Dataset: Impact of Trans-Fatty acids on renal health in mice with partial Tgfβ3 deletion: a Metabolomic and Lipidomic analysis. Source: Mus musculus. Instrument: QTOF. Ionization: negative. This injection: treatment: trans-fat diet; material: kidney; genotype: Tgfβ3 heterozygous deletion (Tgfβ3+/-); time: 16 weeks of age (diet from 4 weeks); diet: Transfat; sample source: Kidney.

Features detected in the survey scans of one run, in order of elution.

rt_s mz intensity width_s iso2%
1404 248.885 1.2e3 5 -
1404 154.992 1.1e3 43 -
1404 185.925 1.0e3 8 -
1405 229.916 1.3e3 124 -
1405 374.955 1.2e3 93 -
1407 272.866 1.3e3 202 -
1408 412.998 9.6e2 12 -
1411 365.890 9.8e2 26 -
1415 160.976 2.1e3 8 -
1416 439.888 1.1e3 59 -
1416 256.934 1.1e3 50 -
1417 134.960 1.2e3 9 -
1418 336.864 1.7e3 4 -
1418 1030.933 1.1e3 148 -
1418 464.878 9.6e2 32 -
1419 521.990 9.8e2 21 -
1420 113.942 9.9e2 10 -
1420 174.908 9.7e2 46 -
1420 660.820 9.7e2 114 -
1421 305.863 1.6e3 41 -
1421 371.901 1.0e3 48 -
1421 274.863 9.6e2 62 -
1421 740.081 9.5e2 63 -
1421 147.893 9.4e2 23 -
1422 308.907 1.0e3 75 -
1423 336.861 1.5e3 9 -
1424 151.894 1.3e3 45 -
1424 236.949 1.0e3 17 -
1425 1049.934 1.1e3 114 -
1426 202.938 2.3e3 127 -
1426 148.949 1.1e3 12 -
1428 232.892 9.5e2 45 -
1429 488.830 1.5e3 227 -
1429 248.883 1.1e3 14 -
1430 213.916 1.0e3 40 -
1432 303.913 9.7e2 22 -
1432 480.879 9.6e2 10 -
1434 588.896 9.9e2 173 -
1435 676.792 1.1e3 98 -
1436 336.866 1.8e3 31 -
